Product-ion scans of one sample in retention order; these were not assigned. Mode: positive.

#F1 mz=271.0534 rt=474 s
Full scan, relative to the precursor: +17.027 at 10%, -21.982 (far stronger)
| m/z | rel. int. |
|---|---|
| 70.067 | 48 |
| 83.059 | 32 |
| 88.038 | 32 |
| 95.063 | 16 |
| 100.022 | 16 |
| 110.070 | 100 |
| 124.034 | 16 |
| 142.052 | 16 |
| 152.066 | 16 |
| 156.021 | 16 |

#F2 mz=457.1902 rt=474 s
| m/z | rel. int. |
|---|---|
| 70.060 | 67 |
| 70.073 | 33 |
| 101.073 | 33 |
| 110.072 | 33 |
| 116.072 | 67 |
| 126.056 | 33 |
| 156.074 | 33 |
| 184.065 | 33 |
| 199.101 | 33 |
| 199.118 | 67 |
| 209.099 | 33 |
| 213.085 | 67 |
| 227.060 | 33 |
| 227.098 | 33 |
| 231.089 | 67 |
| 231.099 | 67 |
| 241.070 | 33 |
| 245.072 | 67 |
| 245.085 | 67 |
| 342.125 | 100 |
| 360.135 | 100 |
| 439.147 | 33 |

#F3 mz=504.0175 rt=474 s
| m/z | rel. int. |
|---|---|
| 70.067 | 9 |
| 114.060 | 9 |
| 114.069 | 9 |
| 126.052 | 9 |
| 130.092 | 9 |
| 175.117 | 9 |
| 177.000 | 9 |
| 194.022 | 9 |
| 212.048 | 100 |
| 213.124 | 9 |
| 289.091 | 9 |
| 460.193 | 9 |

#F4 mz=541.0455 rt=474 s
| m/z | rel. int. |
|---|---|
| 70.065 | 7 |
| 72.083 | 3 |
| 88.035 | 7 |
| 134.044 | 33 |
| 171.033 | 3 |
| 185.055 | 3 |
| 189.045 | 7 |
| 189.059 | 3 |
| 203.042 | 7 |
| 203.054 | 3 |
| 203.068 | 3 |
| 213.035 | 3 |
| 213.050 | 10 |
| 213.060 | 3 |
| 214.031 | 13 |
| 214.044 | 3 |
| 231.059 | 20 |
| 237.039 | 3 |
| 249.077 | 100 |
| 301.978 | 3 |
| 329.154 | 7 |
| 355.070 | 3 |
| 381.077 | 7 |
| 524.193 | 3 |

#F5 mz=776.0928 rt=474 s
| m/z | rel. int. |
|---|---|
| 314.949 | 11 |
| 314.972 | 22 |
| 355.067 | 33 |
| 355.091 | 22 |
| 450.021 | 11 |
| 484.096 | 100 |
| 484.154 | 22 |

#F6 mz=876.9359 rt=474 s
| m/z | rel. int. |
|---|---|
| 70.062 | 25 |
| 292.972 | 25 |
| 292.994 | 50 |
| 386.193 | 25 |
| 450.015 | 50 |
| 450.033 | 75 |
| 469.007 | 25 |
| 553.258 | 25 |
| 584.913 | 50 |
| 584.954 | 100 |
| 763.344 | 25 |
| 763.686 | 25 |
| 876.938 | 75 |

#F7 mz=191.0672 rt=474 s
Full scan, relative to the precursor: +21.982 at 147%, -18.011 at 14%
| m/z | rel. int. |
|---|---|
| 70.063 | 100 |
| 88.019 | 100 |
| 142.946 | 100 |

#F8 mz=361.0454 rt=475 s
| m/z | rel. int. |
|---|---|
| 70.062 | 50 |
| 84.040 | 25 |
| 100.017 | 25 |
| 100.027 | 50 |
| 102.043 | 25 |
| 102.058 | 25 |
| 124.018 | 25 |
| 126.028 | 25 |
| 126.041 | 50 |
| 135.058 | 25 |
| 142.024 | 25 |
| 142.034 | 50 |
| 143.029 | 25 |
| 152.010 | 25 |
| 160.051 | 50 |
| 176.061 | 25 |
| 181.061 | 75 |
| 199.055 | 25 |
| 200.113 | 25 |
| 203.040 | 25 |
| 227.041 | 25 |
| 237.100 | 25 |
| 241.098 | 50 |
| 245.055 | 100 |
| 263.071 | 25 |
| 270.117 | 25 |
| 283.092 | 25 |
| 283.998 | 25 |
| 298.105 | 25 |
| 315.129 | 75 |

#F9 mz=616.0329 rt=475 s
| m/z | rel. int. |
|---|---|
| 70.062 | 45 |
| 86.093 | 15 |
| 89.056 | 15 |
| 112.050 | 100 |
| 194.014 | 15 |
| 212.030 | 30 |
| 212.042 | 45 |
| 314.962 | 30 |
| 314.997 | 30 |
| 324.044 | 45 |
| 324.064 | 86 |
| 327.168 | 30 |
| 335.128 | 15 |
| 389.939 | 15 |

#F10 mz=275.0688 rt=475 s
| m/z | rel. int. |
|---|---|
| 72.046 | 50 |
| 81.028 | 50 |
| 84.044 | 100 |
| 85.042 | 50 |
| 86.000 | 50 |
| 88.017 | 50 |
| 98.092 | 50 |
| 98.100 | 50 |
| 99.012 | 50 |
| 112.032 | 50 |
| 131.029 | 50 |
| 154.030 | 50 |
| 172.041 | 50 |
| 176.990 | 50 |
| 177.041 | 50 |
| 229.072 | 50 |

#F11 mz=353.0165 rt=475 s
| m/z | rel. int. |
|---|---|
| 97.023 | 13 |
| 120.956 | 13 |
| 128.054 | 13 |
| 176.996 | 13 |
| 184.074 | 100 |
| 198.019 | 13 |
| 255.031 | 26 |
| 255.056 | 13 |
| 336.024 | 13 |

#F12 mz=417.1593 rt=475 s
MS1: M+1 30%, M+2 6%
| m/z | rel. int. |
|---|---|
| 70.063 | 100 |
| 111.039 | 12 |
| 134.034 | 12 |
| 134.039 | 12 |
| 175.124 | 24 |
| 185.094 | 24 |
| 199.106 | 68 |
| 206.048 | 12 |
| 227.107 | 36 |
| 227.120 | 12 |
| 284.133 | 12 |
| 302.090 | 12 |
| 302.146 | 12 |
| 319.032 | 12 |
| 399.132 | 12 |
| 400.217 | 12 |

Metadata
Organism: Homo sapiens
Instrument: ABI Sciex 6600 TripleTOF
Study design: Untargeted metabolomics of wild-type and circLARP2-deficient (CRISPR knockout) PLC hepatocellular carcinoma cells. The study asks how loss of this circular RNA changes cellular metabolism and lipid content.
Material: Cultured cells
Strain: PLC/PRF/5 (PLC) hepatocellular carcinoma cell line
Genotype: circLARP2 knockout
Sample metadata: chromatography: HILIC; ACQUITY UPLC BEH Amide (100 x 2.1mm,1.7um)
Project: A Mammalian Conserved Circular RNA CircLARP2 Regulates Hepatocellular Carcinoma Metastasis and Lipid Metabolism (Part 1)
